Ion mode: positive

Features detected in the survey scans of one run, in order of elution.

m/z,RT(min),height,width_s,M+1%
648.767,3.56,1.1e4,2,65
919.906,3.56,3.8e3,2,-
648.311,3.56,2.9e3,2,67
816.405,3.56,2.9e3,3,-
256.951,3.56,2.8e3,4,-
667.738,3.56,2.7e3,2,53
816.597,3.56,2.7e3,2,-
920.489,3.57,5.1e3,3,109
629.792,3.57,4.9e3,2,67
613.995,3.57,4.1e3,2,114
635.979,3.57,3.6e3,3,96
199.188,3.57,3.4e3,5,-
647.968,3.57,2.8e3,2,-
590.081,3.57,3.8e3,2,-
737.346,3.57,3.7e3,3,62
626.645,3.57,3.3e3,3,109
590.282,3.58,2.8e3,2,-
209.200,3.58,2.7e3,3,-
665.420,3.59,2.8e3,2,63
714.856,3.60,1.2e4,2,81
476.907,3.60,1.1e4,2,72
613.342,3.60,8.5e3,2,62
970.425,3.60,4.5e3,2,98
725.846,3.60,4.1e3,2,71
733.829,3.60,3.7e3,2,70
659.933,3.60,2.7e3,2,84
489.555,3.60,2.6e3,2,83
706.870,3.61,1.3e4,3,77
890.909,3.61,3.5e3,3,56
900.395,3.61,3.4e3,3,63
717.862,3.61,2.9e3,2,78
723.913,3.61,2.7e3,2,-
884.914,3.61,2.6e3,2,172
894.900,3.61,1.4e4,2,12
894.650,3.61,1.3e4,2,74
894.399,3.61,6.5e3,2,91
236.164,3.61,5.1e3,3,-
904.136,3.61,5.0e3,2,83
885.164,3.61,3.8e3,2,-
723.511,3.61,3.6e3,2,-
900.143,3.61,3.4e3,2,93
723.714,3.61,3.4e3,2,-
903.888,3.61,3.3e3,2,173
890.652,3.61,3.2e3,2,97
236.168,3.62,5.3e3,4,-
825.444,3.62,3.2e3,2,-
998.502,3.62,2.9e3,3,-
149.058,3.62,1.6e4,2,9
118.064,3.62,7.7e3,8,-
217.104,3.62,6.0e3,2,-
295.049,3.62,4.7e3,3,-
861.426,3.63,3.1e3,2,116
646.576,3.64,7.1e3,3,49
646.323,3.64,5.2e3,3,108
234.203,3.65,3.6e3,3,-
731.457,3.66,2.6e3,2,74
82.014,3.66,3.5e3,129,-
274.965,3.67,3.0e3,32,-
61.007,3.68,3.2e3,52,-
753.472,3.68,2.7e3,2,74
696.701,3.68,6.1e3,3,130
709.350,3.68,3.3e3,3,150
718.681,3.69,4.0e3,2,77
719.015,3.69,3.6e3,3,69
256.951,3.69,3.0e3,13,-
532.514,3.69,2.8e3,3,-
215.092,3.69,3.6e3,47,-
523.004,3.70,2.6e3,2,-
218.151,3.71,3.7e3,28,-
537.677,3.71,2.9e3,2,86
913.653,3.72,4.5e3,2,-
797.496,3.72,2.6e3,3,-
913.401,3.72,3.7e3,2,105
171.992,3.72,3.5e3,114,-
236.999,3.72,3.1e3,26,-
903.911,3.72,2.8e3,3,83
249.915,3.72,2.6e3,32,-
552.354,3.73,2.7e3,2,80
337.225,3.75,4.8e3,2,-
567.028,3.75,3.0e3,2,-
326.083,3.76,1.0e4,2,17
581.702,3.76,2.8e3,2,81
118.121,3.77,6.7e3,7,-
264.121,3.77,5.0e3,3,-
124.086,3.77,4.4e3,60,-
208.942,3.77,3.2e3,98,-
242.247,3.77,3.1e3,4,-
786.598,3.77,2.8e3,3,-
914.097,3.78,3.1e3,2,-
596.377,3.78,2.7e3,2,89
199.188,3.78,3.9e3,30,-
761.587,3.78,3.1e3,9,-
385.145,3.79,1.1e4,3,15
282.903,3.82,3.2e3,8,-
204.174,3.82,3.8e3,3,-
676.797,3.83,8.9e3,2,62
657.825,3.83,7.3e3,2,57
668.812,3.83,2.9e3,2,74
315.176,3.83,3.8e3,3,-
389.249,3.85,2.7e3,3,-
353.231,3.86,8.1e3,3,20
317.210,3.86,3.3e3,3,-
918.594,3.86,2.6e3,3,-
393.224,3.87,7.7e3,3,20
282.907,3.87,3.1e3,4,-
810.597,3.90,2.8e3,5,-
885.456,3.91,3.1e3,2,-
782.565,3.93,4.4e3,11,59
734.569,3.93,3.4e3,18,63
736.588,3.93,4.6e3,3,-
595.128,3.94,3.0e3,2,-
605.885,3.95,2.9e3,2,79
242.247,3.95,3.3e3,2,-
282.907,3.95,2.7e3,2,-
399.769,3.95,2.6e3,14,-
760.585,3.96,8.9e3,20,49
617.143,3.96,3.6e3,2,-
618.378,3.96,2.7e3,1,-
617.391,3.96,2.7e3,1,-
834.446,3.96,2.6e3,3,-
628.146,3.97,4.6e3,2,-
627.897,3.97,3.1e3,2,92
808.580,3.97,2.6e3,6,-
629.385,3.97,2.6e3,1,-
640.393,3.97,2.8e3,2,-
639.155,3.98,4.7e3,2,-
860.873,3.98,3.8e3,2,82
638.904,3.98,3.5e3,2,91
846.195,3.98,2.7e3,1,-
810.604,3.98,2.6e3,2,-
650.160,3.98,6.8e3,2,-
651.150,3.98,2.8e3,2,73
786.599,3.99,5.8e3,22,-
649.909,3.99,4.1e3,2,104
661.168,3.99,6.7e3,3,-
660.916,3.99,5.7e3,2,91
662.406,3.99,4.5e3,1,-
532.541,3.99,3.5e3,2,-
875.542,3.99,3.5e3,2,-
533.533,3.99,3.1e3,2,-
532.741,3.99,2.7e3,2,-
890.886,4.00,4.7e3,5,-
673.161,4.00,4.0e3,2,92
542.337,4.00,3.9e3,1,-
542.137,4.00,3.4e3,2,-
541.145,4.00,3.2e3,2,-
662.156,4.00,3.2e3,2,88
672.675,4.00,2.9e3,2,-
672.174,4.00,7.8e3,3,-
673.413,4.00,5.5e3,1,-
671.923,4.00,5.5e3,2,105
550.942,4.00,4.9e3,2,-
541.346,4.00,4.3e3,1,-
890.226,4.00,4.3e3,2,-
541.547,4.00,3.3e3,1,-
542.537,4.00,2.9e3,1,-
683.182,4.01,1.0e4,2,41
682.931,4.01,6.7e3,2,101
684.419,4.01,6.1e3,2,-
550.153,4.01,5.9e3,2,-
551.142,4.01,5.7e3,2,47
550.352,4.01,4.8e3,2,-
549.953,4.01,4.4e3,2,-
684.171,4.01,4.2e3,2,93
906.552,4.01,3.8e3,2,-
551.342,4.01,3.8e3,2,-
905.223,4.01,3.4e3,2,-
904.556,4.01,3.1e3,2,-
546.744,4.01,2.7e3,2,-
216.950,4.01,3.2e3,52,-
694.185,4.02,1.2e4,2,45
558.957,4.02,9.5e3,2,-
693.935,4.02,8.7e3,2,103
559.157,4.02,7.5e3,2,-
558.758,4.02,7.4e3,2,-
559.949,4.02,7.3e3,3,51
695.423,4.02,7.0e3,2,-
559.746,4.02,5.9e3,2,46
560.148,4.02,5.4e3,2,55
695.173,4.02,5.0e3,2,107
919.229,4.02,4.3e3,2,152
555.553,4.02,3.9e3,2,-
559.359,4.02,3.6e3,2,-
705.196,4.03,1.4e4,3,43
567.761,4.03,1.3e4,2,-
568.752,4.03,1.1e4,2,44
567.563,4.03,9.3e3,2,-
704.944,4.03,9.1e3,2,120
567.964,4.03,8.9e3,2,-
568.953,4.03,8.2e3,2,-
706.432,4.03,7.4e3,2,49
706.188,4.03,6.0e3,3,118
933.916,4.03,5.5e3,2,148
935.568,4.03,5.1e3,2,-
568.163,4.03,5.0e3,3,-
569.155,4.03,4.4e3,2,-
564.357,4.03,4.0e3,2,-
564.557,4.03,3.5e3,1,-
282.907,4.03,3.3e3,5,-
707.682,4.03,3.0e3,2,-
